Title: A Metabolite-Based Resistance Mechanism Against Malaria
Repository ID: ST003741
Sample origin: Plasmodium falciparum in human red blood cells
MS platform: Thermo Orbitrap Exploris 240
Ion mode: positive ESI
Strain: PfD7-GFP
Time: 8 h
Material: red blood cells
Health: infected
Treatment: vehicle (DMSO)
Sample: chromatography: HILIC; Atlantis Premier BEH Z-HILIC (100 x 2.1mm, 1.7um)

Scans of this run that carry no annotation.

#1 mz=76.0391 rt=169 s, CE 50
76.0396 | 100; 68.2380 | 33

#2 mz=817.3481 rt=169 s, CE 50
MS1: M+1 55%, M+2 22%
616.1748 | 100; 557.1632 | 76; 498.1481 | 63; 497.1404 | 38; 483.1281 | 12; 482.1181 | 6

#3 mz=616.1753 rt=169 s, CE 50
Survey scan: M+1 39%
616.1754 | 100; 557.1624 | 66; 498.1494 | 62; 497.1414 | 40; 496.1337 | 3; 483.1256 | 12; 482.1179 | 7; 468.1017 | 4

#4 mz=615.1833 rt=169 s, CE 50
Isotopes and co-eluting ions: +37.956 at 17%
615.1833 | 100; 557.1617 | 24; 556.1703 | 72; 555.1690 | 7; 498.1489 | 23; 497.1550 | 78; 496.1491 | 58; 495.1407 | 8; 482.1332 | 13; 481.1313 | 13; 480.1229 | 5; 440.0343 | 5; 74.9491 | 6

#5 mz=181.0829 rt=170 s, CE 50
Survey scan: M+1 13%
69.8062 | 91; 65.6170 | 82; 63.7899 | 88; 54.0740 | 100; 50.0945 | 84; 45.2172 | 90

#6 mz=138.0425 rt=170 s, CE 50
120.0386 | 69; 114.9710 | 51; 111.0385 | 100; 55.9344 | 77

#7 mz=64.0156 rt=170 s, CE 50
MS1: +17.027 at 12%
62.0338 | 100; 40.5262 | 83

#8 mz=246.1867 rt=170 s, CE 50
224.9093 | 34; 146.0988 | 48; 102.0914 | 100; 62.0598 | 46

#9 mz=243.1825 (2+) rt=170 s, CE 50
302.1956 | 23; 243.1826 | 10; 128.1067 | 5; 123.1167 | 29; 102.0912 | 100; 84.0807 | 8; 81.0697 | 19; 62.0599 | 15; 58.0650 | 5

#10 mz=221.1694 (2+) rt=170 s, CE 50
380.2785 | 14; 258.1705 | 37; 227.2389 | 9; 221.1701 | 13; 123.1162 | 47; 102.0914 | 93; 84.0806 | 20; 81.0697 | 46; 67.0540 | 10; 62.0601 | 13; 58.0651 | 100; 57.0700 | 11; 51.9516 | 10

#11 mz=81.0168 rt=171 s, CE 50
81.0169 | 100; 65.9936 | 28; 63.0063 | 14; 57.0290 | 11; 53.0705 | 12

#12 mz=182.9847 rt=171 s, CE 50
134.7054 | 86; 113.9633 | 91; 88.3694 | 100; 63.1380 | 88

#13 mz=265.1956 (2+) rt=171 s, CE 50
346.2233 | 39; 265.1964 | 25; 262.3255 | 12; 149.0938 | 11; 146.1178 | 42; 123.1161 | 56; 113.5074 | 11; 111.1101 | 11; 102.0912 | 100; 84.0807 | 31; 81.0699 | 31; 67.0540 | 14; 62.0599 | 26; 57.6310 | 12

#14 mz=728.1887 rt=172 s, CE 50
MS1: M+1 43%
656.1669 | 29; 612.1808 | 35; 594.1686 | 74; 584.0442 | 20; 521.1398 | 100; 498.1520 | 30; 211.8832 | 22; 158.8656 | 22; 142.9631 | 19; 124.9616 | 19

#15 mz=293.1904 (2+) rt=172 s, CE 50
538.8591 | 75; 442.3342 | 71; 272.1159 | 65; 217.2808 | 73; 212.3808 | 81; 207.8531 | 63; 111.7023 | 73; 102.0912 | 100; 94.2169 | 77; 94.1751 | 77; 83.2146 | 93; 81.2888 | 70; 81.0695 | 88

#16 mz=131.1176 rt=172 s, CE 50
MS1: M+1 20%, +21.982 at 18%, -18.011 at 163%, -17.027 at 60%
131.1174 | 100; 88.0759 | 20; 75.0068 | 16; 49.9423 | 14

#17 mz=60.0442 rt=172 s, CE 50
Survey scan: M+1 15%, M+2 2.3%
60.0443 | 100; 43.0178 | 36

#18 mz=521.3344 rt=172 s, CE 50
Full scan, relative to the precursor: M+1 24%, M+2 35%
485.3622 | 55; 425.9442 | 25; 330.9546 | 25; 220.0977 | 23; 153.0254 | 29; 102.0917 | 100

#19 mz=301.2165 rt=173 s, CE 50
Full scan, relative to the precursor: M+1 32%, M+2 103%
301.2186 | 67; 240.2320 | 62; 223.2222 | 50; 201.1281 | 79; 161.0986 | 52; 102.0911 | 100

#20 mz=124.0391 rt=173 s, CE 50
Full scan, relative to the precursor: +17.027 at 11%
124.0393 | 100; 80.0494 | 6

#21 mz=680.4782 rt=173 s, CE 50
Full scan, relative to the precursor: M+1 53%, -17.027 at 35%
300.7184 | 100; 239.7749 | 100; 94.2774 | 91

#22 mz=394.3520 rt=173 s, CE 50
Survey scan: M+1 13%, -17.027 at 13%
394.3481 | 100; 195.0292 | 54; 154.8676 | 62; 134.0966 | 90

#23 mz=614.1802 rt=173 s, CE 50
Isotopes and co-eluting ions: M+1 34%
614.1804 | 100; 555.2773 | 3; 555.1671 | 71; 496.1541 | 62; 495.1469 | 39; 494.1358 | 3; 481.1312 | 12; 480.1226 | 5; 466.1039 | 3; 465.1018 | 3

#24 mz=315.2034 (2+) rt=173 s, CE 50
490.4930 | 11; 246.1335 | 13; 215.1520 | 14; 145.0498 | 18; 125.8717 | 11; 123.1169 | 18; 102.0914 | 100; 81.0697 | 13; 72.7787 | 11

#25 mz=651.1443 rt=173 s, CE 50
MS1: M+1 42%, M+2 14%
651.1496 | 32; 616.1801 | 15; 615.1661 | 100; 592.1330 | 19; 557.1625 | 64; 542.1422 | 35; 541.1314 | 28; 498.1490 | 66; 497.1420 | 64; 496.1386 | 11; 483.1257 | 49; 482.1191 | 34; 481.1112 | 17; 468.0947 | 11

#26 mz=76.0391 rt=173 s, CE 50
76.0393 | 100; 52.4587 | 40

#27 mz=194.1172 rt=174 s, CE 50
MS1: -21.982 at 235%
194.1183 | 47; 191.9350 | 32; 135.0441 | 100; 104.0514 | 21; 61.0265 | 23

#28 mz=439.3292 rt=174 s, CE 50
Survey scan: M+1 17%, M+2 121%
394.8263 | 81; 321.3010 | 84; 202.1796 | 100; 118.6023 | 81; 56.2219 | 83

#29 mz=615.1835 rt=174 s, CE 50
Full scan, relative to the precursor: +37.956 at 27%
615.1836 | 100; 557.1662 | 16; 556.1697 | 62; 498.1519 | 14; 497.1571 | 71; 496.1496 | 44; 495.1443 | 10; 482.1323 | 16; 481.1302 | 9; 467.1109 | 6; 160.9837 | 5

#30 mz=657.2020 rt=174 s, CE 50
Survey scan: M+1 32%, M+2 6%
617.4020 | 100; 183.2182 | 98; 141.9614 | 91; 92.7070 | 97

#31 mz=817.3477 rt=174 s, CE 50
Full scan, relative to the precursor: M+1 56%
616.3023 | 5; 616.1757 | 100; 557.1620 | 95; 498.1502 | 62; 497.1416 | 38; 483.1290 | 13

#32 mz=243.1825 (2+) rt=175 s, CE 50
424.3060 | 4; 302.1960 | 26; 243.1826 | 18; 128.1074 | 4; 123.1167 | 28; 102.0912 | 100; 84.0805 | 11; 81.0697 | 21; 62.0601 | 14; 58.0652 | 4

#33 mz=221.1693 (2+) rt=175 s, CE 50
258.1692 | 42; 249.3800 | 8; 221.1699 | 21; 185.9101 | 8; 126.9384 | 7; 123.1167 | 61; 102.0913 | 87; 84.0812 | 12; 81.0698 | 29; 66.5520 | 8; 62.0600 | 16; 58.0651 | 100; 57.0698 | 10

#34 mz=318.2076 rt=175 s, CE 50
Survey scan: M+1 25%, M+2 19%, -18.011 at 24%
146.0985 | 75; 128.0880 | 100; 102.0919 | 68; 88.0567 | 78

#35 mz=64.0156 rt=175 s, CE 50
60.0274 | 93; 49.2764 | 100; 40.7808 | 94

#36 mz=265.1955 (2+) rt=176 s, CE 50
346.2226 | 20; 302.1956 | 15; 265.1978 | 11; 167.1208 | 7; 154.0331 | 8; 146.1175 | 61; 128.1070 | 10; 123.1169 | 35; 102.0912 | 100; 95.0856 | 14; 84.0807 | 24; 81.0698 | 40; 64.1155 | 8; 62.0600 | 14

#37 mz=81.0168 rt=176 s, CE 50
81.0170 | 100; 65.9935 | 21; 57.8743 | 11; 54.0248 | 11

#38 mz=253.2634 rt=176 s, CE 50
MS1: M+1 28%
253.2642 | 100; 134.7793 | 28; 108.7394 | 26; 73.7005 | 25; 66.0244 | 23

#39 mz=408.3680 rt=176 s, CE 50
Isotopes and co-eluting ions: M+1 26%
148.3996 | 100; 117.7048 | 93; 78.1739 | 89; 51.3080 | 90

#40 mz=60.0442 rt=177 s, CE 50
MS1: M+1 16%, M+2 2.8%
60.0443 | 100; 43.0178 | 38

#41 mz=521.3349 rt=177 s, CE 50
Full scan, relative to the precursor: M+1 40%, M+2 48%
485.3572 | 92; 366.9348 | 34; 330.6968 | 31; 204.1856 | 29; 123.0023 | 37; 102.0914 | 100

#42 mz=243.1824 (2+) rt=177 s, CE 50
268.4954 | 41; 245.1912 | 100; 165.5500 | 37; 145.1024 | 93; 106.4138 | 56; 102.0916 | 77; 98.2835 | 43; 89.7322 | 37; 85.7641 | 42; 68.0489 | 38; 67.1803 | 40; 62.0599 | 49

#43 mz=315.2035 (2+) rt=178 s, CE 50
288.5634 | 21; 246.1338 | 24; 164.8265 | 18; 123.1171 | 42; 122.7265 | 19; 102.0912 | 100; 98.7249 | 19

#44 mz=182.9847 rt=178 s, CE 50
175.0279 | 82; 146.7027 | 100; 65.2068 | 92; 42.9591 | 90

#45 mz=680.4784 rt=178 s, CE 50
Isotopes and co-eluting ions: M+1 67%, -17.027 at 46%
525.2415 | 89; 302.5016 | 87; 172.2860 | 100; 154.8048 | 79; 77.5690 | 80

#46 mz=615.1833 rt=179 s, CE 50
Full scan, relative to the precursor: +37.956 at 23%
615.1843 | 100; 557.1617 | 20; 556.1702 | 65; 498.1498 | 16; 497.1544 | 73; 496.1521 | 47; 495.1477 | 8; 483.1305 | 6; 482.1339 | 11; 481.1313 | 8; 245.0141 | 5; 168.1391 | 5; 77.1048 | 5; 73.9990 | 5

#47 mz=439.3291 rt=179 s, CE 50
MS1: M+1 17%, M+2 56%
410.3373 | 75; 269.2559 | 79; 238.0840 | 89; 202.1796 | 100; 95.0186 | 65

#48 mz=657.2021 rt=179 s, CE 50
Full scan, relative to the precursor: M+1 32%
651.4635 | 79; 530.1643 | 91; 320.1161 | 100; 163.2770 | 81; 122.5768 | 75; 100.7984 | 75; 69.1735 | 77

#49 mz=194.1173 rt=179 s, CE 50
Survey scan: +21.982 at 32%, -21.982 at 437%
194.1171 | 79; 135.0440 | 100; 130.0611 | 45; 52.2862 | 40; 47.3032 | 43

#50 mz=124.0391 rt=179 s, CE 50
124.0865 | 16; 124.0760 | 19; 124.0583 | 17; 124.0393 | 100

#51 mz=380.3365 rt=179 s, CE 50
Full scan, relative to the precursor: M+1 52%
359.9858 | 93; 230.7441 | 100; 84.1237 | 82; 58.7074 | 81

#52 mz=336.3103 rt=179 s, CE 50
311.1440 | 93; 266.5112 | 100; 264.2671 | 96; 186.1001 | 99; 76.7352 | 95

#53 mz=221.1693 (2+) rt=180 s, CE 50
258.1694 | 43; 221.1707 | 31; 170.7339 | 8; 124.3769 | 8; 123.1164 | 53; 102.0912 | 85; 84.0808 | 11; 81.0700 | 33; 67.4058 | 8; 62.0600 | 25; 59.0486 | 8; 58.5357 | 8; 58.0651 | 100; 53.5865 | 8

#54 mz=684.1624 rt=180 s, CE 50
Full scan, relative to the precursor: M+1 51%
594.1629 | 58; 521.1385 | 100; 474.1864 | 31; 254.9069 | 29; 192.9629 | 27; 73.0464 | 50

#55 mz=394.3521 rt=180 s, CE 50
394.3489 | 100; 271.9709 | 42; 201.3474 | 46; 89.0597 | 73; 71.4827 | 47; 57.4212 | 42

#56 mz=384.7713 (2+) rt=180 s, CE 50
685.5556 | 32; 643.3976 | 32; 284.2521 | 32; 102.0918 | 100

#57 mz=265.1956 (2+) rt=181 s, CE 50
468.3321 | 8; 346.2193 | 23; 302.1970 | 14; 265.1959 | 13; 246.2359 | 6; 228.4375 | 6; 146.1178 | 47; 123.1167 | 45; 102.0913 | 100; 95.0857 | 8; 84.0809 | 23; 81.0699 | 31; 64.5784 | 6; 62.0602 | 14

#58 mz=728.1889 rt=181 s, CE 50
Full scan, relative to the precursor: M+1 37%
656.1711 | 24; 594.1711 | 37; 521.1394 | 100; 228.4295 | 21; 142.6885 | 16

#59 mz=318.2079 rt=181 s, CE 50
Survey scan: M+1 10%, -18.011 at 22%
148.8555 | 23; 129.1538 | 23; 128.0879 | 40; 102.0912 | 42; 88.0567 | 100; 55.9412 | 26

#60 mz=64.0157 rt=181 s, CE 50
62.4038 | 77; 56.4876 | 67; 42.6887 | 100

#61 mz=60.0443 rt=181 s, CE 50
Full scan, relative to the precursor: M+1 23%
60.0443 | 100; 43.0178 | 36; 42.0337 | 1

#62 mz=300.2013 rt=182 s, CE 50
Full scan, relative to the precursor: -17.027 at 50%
128.0881 | 97; 89.0591 | 100; 79.9884 | 77; 66.0742 | 85; 53.9441 | 77

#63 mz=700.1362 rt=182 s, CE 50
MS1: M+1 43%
685.9570 | 92; 379.7367 | 84; 364.4473 | 86; 302.4490 | 80; 225.6127 | 100; 85.2300 | 77; 82.4315 | 82; 80.4257 | 85

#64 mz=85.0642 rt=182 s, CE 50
44.4122 | 37; 44.0495 | 100; 41.0088 | 41

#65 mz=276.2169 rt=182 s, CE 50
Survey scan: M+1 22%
276.2180 | 30; 176.1278 | 43; 85.0283 | 100; 53.9201 | 18

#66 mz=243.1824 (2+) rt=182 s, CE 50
302.1956 | 18; 243.1830 | 10; 123.1167 | 25; 102.0912 | 100; 84.0807 | 8; 81.0698 | 19; 62.0600 | 14; 58.0651 | 5

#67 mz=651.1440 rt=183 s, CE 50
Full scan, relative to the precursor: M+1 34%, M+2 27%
651.1436 | 36; 616.1716 | 20; 615.1685 | 100; 592.1328 | 17; 557.1611 | 68; 555.1508 | 19; 542.1418 | 44; 541.1342 | 27; 498.1493 | 63; 497.1424 | 51; 496.1422 | 16; 483.1275 | 39; 482.1209 | 34; 467.0998 | 15

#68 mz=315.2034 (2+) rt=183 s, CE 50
446.2463 | 37; 176.9530 | 39; 175.5798 | 40; 166.5638 | 36; 164.3654 | 31; 102.0914 | 100

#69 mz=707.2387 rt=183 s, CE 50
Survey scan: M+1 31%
617.1747 | 100; 518.2321 | 77; 165.0309 | 81; 141.3722 | 60

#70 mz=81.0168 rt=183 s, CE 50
81.0169 | 100; 65.9937 | 31

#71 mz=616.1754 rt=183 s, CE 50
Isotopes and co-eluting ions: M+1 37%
616.1755 | 100; 557.1625 | 65; 498.1495 | 63; 497.1416 | 36; 496.1343 | 3; 483.1261 | 12; 482.1176 | 7; 468.1026 | 4

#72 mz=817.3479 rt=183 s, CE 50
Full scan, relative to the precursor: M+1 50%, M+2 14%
616.1758 | 100; 557.1627 | 80; 498.1499 | 56; 497.1417 | 32; 483.1279 | 13

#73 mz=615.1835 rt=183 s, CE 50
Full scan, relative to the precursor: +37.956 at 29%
615.1823 | 100; 561.5204 | 7; 557.1640 | 13; 556.1726 | 68; 503.8375 | 7; 498.1504 | 15; 497.1550 | 81; 496.1500 | 55; 495.1377 | 8; 482.1352 | 17; 481.1306 | 13; 348.0232 | 6

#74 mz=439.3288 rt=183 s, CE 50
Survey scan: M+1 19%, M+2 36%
305.9913 | 47; 298.6160 | 51; 202.1806 | 100; 112.1149 | 64; 100.3950 | 54; 85.6295 | 54; 77.3963 | 44; 50.4081 | 48

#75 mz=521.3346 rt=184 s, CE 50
485.3552 | 87; 364.1996 | 41; 102.0914 | 100; 58.9127 | 33

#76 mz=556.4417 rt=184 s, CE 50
174.6623 | 80; 174.5560 | 74; 100.7582 | 73; 90.7395 | 70; 90.4732 | 92; 75.8532 | 75; 68.6358 | 100

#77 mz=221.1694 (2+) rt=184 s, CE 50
380.2773 | 8; 305.2681 | 8; 297.2819 | 8; 258.1705 | 35; 248.2960 | 10; 221.1695 | 18; 123.1169 | 40; 111.4127 | 9; 102.0912 | 79; 91.3311 | 8; 84.0811 | 12; 81.0697 | 36; 62.0601 | 24; 58.0651 | 100

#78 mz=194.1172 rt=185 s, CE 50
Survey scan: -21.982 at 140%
194.1187 | 67; 154.7238 | 33; 135.0439 | 100; 107.0492 | 56; 74.8130 | 34; 74.6787 | 33; 71.1390 | 33; 57.1539 | 35

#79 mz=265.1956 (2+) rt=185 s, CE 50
521.0728 | 5; 346.2234 | 25; 302.1976 | 18; 265.1970 | 19; 228.4230 | 6; 172.1329 | 7; 146.1174 | 69; 123.1167 | 46; 120.3830 | 5; 106.0865 | 10; 102.0912 | 100; 84.0805 | 23; 81.0697 | 35; 62.0601 | 17

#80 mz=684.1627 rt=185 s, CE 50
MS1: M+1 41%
594.1693 | 87; 521.1387 | 100; 320.2405 | 40; 153.2423 | 33; 133.7888 | 34; 107.3349 | 31; 100.6918 | 37

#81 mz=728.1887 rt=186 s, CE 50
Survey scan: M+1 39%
625.0826 | 27; 594.1700 | 78; 521.1403 | 100; 498.1437 | 44; 379.7244 | 28; 201.0730 | 25

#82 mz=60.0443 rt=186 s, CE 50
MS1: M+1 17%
60.0443 | 100; 43.0178 | 32

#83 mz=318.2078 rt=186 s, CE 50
318.2065 | 100; 104.0282 | 44; 102.0910 | 58; 88.0563 | 91

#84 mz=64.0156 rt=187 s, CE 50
54.7608 | 100

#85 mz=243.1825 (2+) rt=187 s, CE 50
302.1960 | 23; 243.1827 | 11; 128.1072 | 5; 123.1166 | 29; 102.0912 | 100; 95.0857 | 4; 84.0806 | 9; 81.0697 | 19; 62.0599 | 15; 58.0649 | 7

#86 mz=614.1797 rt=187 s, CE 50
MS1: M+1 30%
614.1797 | 100; 555.2740 | 3; 555.1670 | 63; 496.1542 | 58; 495.1463 | 37; 494.1383 | 5; 481.1274 | 7; 480.1228 | 6; 479.1105 | 3; 466.1075 | 3

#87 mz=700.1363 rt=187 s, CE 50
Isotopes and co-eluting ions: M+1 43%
263.7111 | 100; 204.3193 | 95; 133.8872 | 95; 124.3121 | 93; 102.5892 | 91; 86.1174 | 100

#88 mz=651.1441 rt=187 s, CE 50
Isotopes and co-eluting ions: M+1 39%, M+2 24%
651.1428 | 30; 616.1755 | 22; 615.1680 | 100; 592.1342 | 21; 557.1627 | 62; 542.1403 | 30; 541.1320 | 23; 498.1473 | 45; 497.1380 | 45; 496.1364 | 15; 483.1254 | 43; 482.1184 | 26; 467.0919 | 12; 153.0270 | 10

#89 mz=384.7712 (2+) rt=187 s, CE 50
512.2967 | 24; 123.1174 | 24; 102.0908 | 100; 81.0695 | 32

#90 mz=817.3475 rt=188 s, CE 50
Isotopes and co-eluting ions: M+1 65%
616.1763 | 100; 557.1628 | 75; 498.1499 | 59; 497.1420 | 29; 483.1288 | 12

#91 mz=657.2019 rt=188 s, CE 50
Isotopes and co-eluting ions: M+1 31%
359.6194 | 79; 203.1997 | 91; 175.1836 | 79; 172.9977 | 84; 97.4067 | 100; 92.5594 | 90; 90.8017 | 95
